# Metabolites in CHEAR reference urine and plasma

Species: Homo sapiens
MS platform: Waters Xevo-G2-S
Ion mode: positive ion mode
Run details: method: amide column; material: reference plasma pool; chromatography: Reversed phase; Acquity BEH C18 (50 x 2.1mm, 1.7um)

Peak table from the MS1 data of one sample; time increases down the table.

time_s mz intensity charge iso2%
203 1057.967 4.4e2 - -
203 969.434 3.3e2 - -
204 756.922 1.5e3 - -
204 824.936 1.2e3 - -
204 712.963 1.1e3 - -
204 324.018 1.1e3 - -
204 691.014 1.1e3 - -
204 713.027 9.9e2 - -
204 825.956 9.2e2 - -
204 816.938 9.2e2 - -
204 757.936 8.3e2 - -
204 1102.982 7.2e2 - -
204 887.960 5.5e2 - -
204 458.981 5.4e2 - -
204 940.913 3.6e2 - -
204 264.991 3.3e2 - -
205 735.996 7.4e2 - -
205 1191.888 6.2e2 - -
205 1181.859 4.9e2 - -
205 926.966 3.7e2 - -
206 824.903 6.2e2 - -
206 647.002 6.0e2 - -
206 90.053 5.3e2 - -
206 956.907 3.9e2 - -
206 976.912 3.0e2 - -
206 992.903 2.8e2 - -
207 772.926 1.2e3 - -
207 104.107 9.9e2 - -
207 834.910 7.6e2 - -
207 772.959 6.4e2 - -
207 834.939 5.1e2 - -
207 812.899 3.6e2 - -
207 662.942 3.4e2 - -
208 609.913 9.9e2 - -
208 788.925 4.7e2 - -
209 473.919 1.3e3 - -
209 541.897 6.7e2 - -
210 897.854 5.2e2 - -
211 813.899 9.9e2 - -
211 745.877 9.5e2 - -
211 1085.817 7.6e2 - -
211 965.843 4.2e2 - -
211 813.839 4.0e2 - -
212 1127.782 6.5e2 - -
212 1017.829 6.1e2 - -
212 983.818 4.0e2 - -
213 650.832 1.4e3 - -
213 661.908 8.6e2 - -
213 1153.840 7.7e2 - -
213 1194.778 5.8e2 1 -
213 1017.802 5.0e2 - -
213 1043.837 4.9e2 - -
213 778.856 3.0e2 - -
215 650.854 1.2e3 - -
215 1058.787 1.2e3 - -
215 770.809 1.1e3 - -
215 1050.809 8.2e2 - -
215 1152.774 7.0e2 - -
215 933.833 7.0e2 - -
215 982.801 5.4e2 - -
215 1008.764 4.8e2 - -
215 996.808 4.3e2 - -
215 846.849 3.6e2 - -
216 736.836 1.2e3 - -
216 1076.821 8.7e2 - -
216 1064.320 8.6e2 - -
216 1124.309 7.8e2 - -
216 1090.828 7.6e2 - -
216 839.844 7.0e2 - -
216 988.369 5.8e2 - -
216 1186.776 5.1e2 - -
216 980.764 5.0e2 - -
216 1158.304 4.9e2 2 -
216 941.821 4.8e2 - -
216 784.358 4.7e2 - -
216 771.352 4.4e2 - -
216 1192.826 4.3e2 - -
216 940.786 4.2e2 - -
216 1118.795 4.2e2 - -
216 1025.325 3.6e2 - -
216 907.869 3.6e2 - -
217 1042.845 1.5e3 - -
217 940.841 1.4e3 - -
217 294.927 1.1e3 - -
217 1137.841 1.1e3 - -
217 1111.810 9.4e2 - -
217 1056.769 9.2e2 - -
217 668.860 9.0e2 - -
217 818.372 8.9e2 - -
217 988.332 8.9e2 - -
217 1042.747 8.5e2 - -
217 852.361 8.4e2 - -
217 1144.782 8.1e2 - -
217 804.890 8.0e2 - -
217 920.338 5.7e2 - -
217 368.897 5.5e2 - -
217 1144.822 4.8e2 2 -
217 784.392 4.7e2 - -
217 567.883 4.0e2 - -
217 1076.848 3.8e2 - -
217 844.774 3.3e2 - -
218 634.916 1.4e3 - -
218 1110.835 1.4e3 - -
218 436.877 1.3e3 - -
218 572.843 1.2e3 - -
218 736.860 1.1e3 - -
218 1036.336 7.4e2 - -
218 1022.333 7.1e2 - -
218 1056.324 6.8e2 2 -
218 961.824 6.3e2 - -
218 1069.913 6.1e2 - -
218 934.788 5.9e2 - -
218 988.795 5.8e2 - -
218 750.835 5.6e2 - -
218 1124.830 5.4e2 - -
218 934.891 5.4e2 - -
218 920.325 5.0e2 - -
218 1002.361 4.7e2 - -
218 914.821 4.7e2 - -
218 1002.316 4.7e2 - -
218 912.836 3.5e2 - -
218 954.894 3.5e2 - -
219 974.876 1.2e3 - -
219 886.855 7.0e2 - -
219 1165.825 5.6e2 - -
219 1056.349 5.5e2 - -
219 1185.810 5.1e2 - -
219 1137.782 5.1e2 - -
219 818.839 4.6e2 2 -
219 1144.743 3.9e2 - -
219 1090.354 3.5e2 - -
219 787.837 3.4e2 - -
220 232.916 1.5e3 - -
220 90.977 1.1e3 - -
220 640.837 8.7e2 - -
220 730.815 8.2e2 - -
220 708.819 8.1e2 - -
220 886.336 7.8e2 - -
220 912.779 7.8e2 - -
220 988.839 5.9e2 - -
220 1002.750 5.9e2 - -
220 572.872 5.9e2 - -
220 1097.820 5.4e2 - -
220 804.815 5.4e2 - -
220 750.407 5.0e2 - -
220 1001.912 4.9e2 - -
220 1070.799 4.7e2 - -
220 716.383 4.6e2 - -
220 866.889 4.3e2 - -
220 1022.300 4.3e2 2 -
221 1069.857 1.2e3 - -
221 784.375 8.8e2 - -
221 776.813 7.8e2 - -
221 1002.822 7.8e2 - -
221 934.767 7.0e2 - -
221 935.859 6.3e2 - -
221 504.883 6.3e2 - -
221 1050.822 6.3e2 - -
221 961.855 5.9e2 - -
221 731.891 5.4e2 - -
221 594.828 4.7e2 - -
221 921.354 4.5e2 - -
221 920.828 4.4e2 - -
221 776.781 3.9e2 - -
221 1023.347 3.8e2 - -
221 730.863 3.8e2 - -
222 164.932 1.4e3 - -
222 504.857 1.3e3 - -
222 799.878 7.4e2 - -
222 1071.820 7.3e2 - -
222 844.799 6.6e2 - -
222 1042.869 6.0e2 - -
222 934.822 5.9e2 - -
222 968.858 4.6e2 - -
222 1111.793 4.4e2 - -
222 1138.311 4.1e2 - -
222 757.882 3.8e2 - -
222 1158.762 3.8e2 - -
222 908.823 3.3e2 - -
222 1139.852 3.3e2 - -
222 1002.859 3.3e2 - -
222 757.854 3.3e2 - -
222 923.812 3.2e2 - -
223 300.897 1.3e3 - -
223 954.355 7.4e2 - -
223 1137.806 6.5e2 - -
223 866.858 4.6e2 - -
223 866.343 4.2e2 - -
224 729.929 1.3e3 - -
224 797.869 1.2e3 - -
224 1001.883 1.1e3 - -
224 750.378 8.5e2 - -
224 708.839 8.3e2 - -
224 661.889 7.1e2 - -
224 933.929 6.5e2 - -
224 556.280 6.2e2 - -
224 797.951 5.5e2 - -
224 1174.797 4.6e2 - -
224 1035.871 4.0e2 - -
224 818.347 3.6e2 - -
224 1125.802 3.6e2 - -
225 798.917 6.1e2 - -
225 1098.848 4.2e2 - -
225 1030.827 3.9e2 - -
225 941.868 3.5e2 - -
226 865.850 1.0e3 - -
226 667.880 7.3e2 - -
226 825.849 7.0e2 - -
226 1001.820 6.7e2 - -
226 899.879 5.9e2 - -
226 893.864 5.3e2 - -
226 1097.869 4.8e2 - -
226 826.923 3.9e2 - -
226 962.844 3.7e2 - -
227 525.921 1.2e3 - -
227 458.954 6.5e2 - -
227 1002.896 4.4e2 - -
227 1179.847 4.0e2 - -
228 609.908 7.6e2 - -
228 242.926 5.8e2 - -
228 662.909 5.5e2 - -
228 735.881 5.2e2 - -
228 455.962 4.2e2 - -
228 908.873 2.7e2 - -
229 599.905 9.4e2 - -
229 954.920 8.8e2 - -
229 661.965 7.0e2 - -
229 757.860 6.4e2 - -
229 300.913 5.9e2 - -
229 1022.906 5.5e2 - -
229 1192.843 4.8e2 - -
229 813.874 4.4e2 - -
229 988.885 4.3e2 - -
230 797.882 1.2e3 - -
230 729.890 1.1e3 - -
230 531.920 9.8e2 - -
230 261.130 7.5e2 - -
230 667.890 6.8e2 - -
230 886.917 6.5e2 - -
230 305.158 5.9e2 - -
230 541.929 5.2e2 - -
230 1097.918 4.2e2 - -
230 855.872 4.0e2 - -
230 667.921 3.6e2 - -
231 756.936 1.6e3 - -
231 818.905 8.7e2 - -
231 796.950 8.7e2 - -
231 954.889 8.0e2 - -
231 819.955 5.7e2 - -
231 876.881 5.4e2 - -
231 232.903 5.1e2 - -
231 886.882 4.8e2 - -
231 1159.854 3.3e2 - -
232 458.967 1.0e3 - -
232 1123.935 6.3e2 1 -
232 142.951 5.8e2 - -
232 824.960 5.2e2 - -
232 1125.887 3.4e2 - -
233 130.158 1.6e3 - -
233 756.990 1.6e3 - -
233 487.950 1.1e3 - -
233 387.977 9.6e2 - -
233 473.937 5.9e2 - -
233 834.891 3.6e2 - -
234 818.929 1.4e3 1 -
234 390.969 1.2e3 - -
234 898.901 1.0e3 - -
234 368.995 1.0e3 - -
234 110.024 7.3e2 - -
234 390.988 5.8e2 - -
234 757.976 5.1e2 - -
234 735.994 4.4e2 - -
234 966.869 4.1e2 - -
234 1103.919 3.6e2 - -
235 735.021 8.1e2 - -
235 164.917 4.4e2 - -
235 487.931 4.1e2 - -
235 835.918 3.8e2 - -
236 757.953 9.3e2 - -
236 734.943 8.8e2 - -
236 881.049 7.5e2 - -
236 531.898 6.0e2 - -
236 603.991 5.4e2 - -
236 859.033 5.3e2 - -
236 634.016 5.2e2 - -
236 349.179 4.5e2 - -
236 141.958 4.2e2 - -
236 1055.961 3.6e2 - -
237 668.982 9.6e2 - -
237 903.026 7.9e2 - -
237 261.131 7.3e2 - -
237 656.002 5.2e2 - -
237 437.231 5.0e2 - -
237 517.000 4.9e2 - -
237 833.971 3.3e2 - -
238 536.036 1.4e3 - -
238 169.058 1.3e3 - -
238 712.961 1.0e3 - -
238 182.987 8.4e2 - -
238 612.030 8.3e2 - -
238 296.067 7.3e2 - -
238 1161.994 4.2e2 - -
238 1139.923 3.4e2 - -
239 859.094 7.5e2 - -
239 1123.955 6.7e2 - -
239 556.280 6.4e2 - -
239 1080.032 5.4e2 - -
239 1177.932 4.9e2 - -
239 465.986 4.8e2 - -
239 927.003 3.6e2 - -
239 590.063 2.8e2 - -
240 184.073 8.4e2 - -
240 881.019 5.8e2 - -
240 772.937 5.0e2 - -
240 832.974 4.6e2 - -
241 405.946 1.6e3 - -
241 1101.972 1.4e3 1 -
241 339.041 6.5e2 - -
241 935.070 4.4e2 - -
241 876.959 4.4e2 - -
242 84.044 1.2e3 - -
242 646.984 8.8e2 - -
242 837.092 8.3e2 - -
242 735.978 7.9e2 - -
242 1079.953 7.4e2 - -
242 772.923 6.6e2 - -
242 612.044 5.3e2 - -
242 451.055 4.8e2 - -
242 810.936 4.8e2 - -
242 692.060 3.9e2 - -
242 1078.006 3.0e2 - -
243 229.144 7.1e2 - -
243 217.104 6.6e2 - -
243 346.988 6.2e2 - -
243 365.994 6.1e2 - -
243 926.976 2.7e2 - -
245 790.005 9.7e2 - -
245 669.018 7.3e2 - -
245 509.932 5.9e2 - -
245 713.958 4.6e2 - -
245 1153.966 3.5e2 - -
245 883.049 2.9e2 - -
246 465.964 1.1e3 - -
246 1079.997 1.1e3 1 -
246 713.982 9.6e2 - -
246 756.968 9.5e2 - -
246 305.156 7.6e2 - -
246 1177.968 7.0e2 - -
246 133.061 6.0e2 - -
246 1058.989 4.6e2 - -
246 1199.951 3.5e2 - -
247 668.995 1.6e3 - -
247 734.991 1.5e3 - -
247 369.000 8.8e2 - -
247 751.032 8.5e2 - -
247 1058.037 6.8e2 - -
247 1056.006 5.7e2 - -
247 305.153 4.9e2 - -
247 1156.915 4.4e2 - -
247 1185.920 3.8e2 - -
247 1096.959 3.1e2 - -
248 1036.067 7.7e2 - -
248 1095.934 5.8e2 - -
248 518.518 5.6e2 - -
248 693.023 5.3e2 - -
248 1036.990 4.7e2 - -
248 750.921 4.4e2 - -
248 1117.907 4.1e2 - -
248 772.947 3.4e2 - -
248 626.035 3.2e2 - -
249 1057.950 6.9e2 - -
249 710.982 6.4e2 - -
249 690.029 4.8e2 - -
249 1036.957 4.2e2 - -
249 1154.975 3.7e2 - -
249 905.020 2.8e2 - -
250 810.989 1.1e3 - -
250 750.952 1.0e3 - -
250 360.981 5.8e2 - -
250 442.969 5.4e2 - -
250 1038.016 4.9e2 - -
250 1059.038 3.8e2 - -
250 1135.969 3.7e2 - -
250 1094.984 3.2e2 - -
251 714.004 1.5e3 - -
251 1059.014 7.2e2 - -
251 1096.001 6.2e2 1 -
251 339.974 5.4e2 - -
251 1117.938 4.9e2 - -
251 790.039 4.0e2 - -
251 421.912 3.1e2 - -
252 182.984 1.6e3 - -
252 728.974 1.4e3 - -
252 110.020 1.2e3 - -
252 406.031 1.1e3 - -
252 1155.924 1.1e3 - -
252 645.036 7.1e2 - -
252 383.988 5.1e2 - -
252 668.972 4.7e2 - -
252 826.954 4.6e2 - -
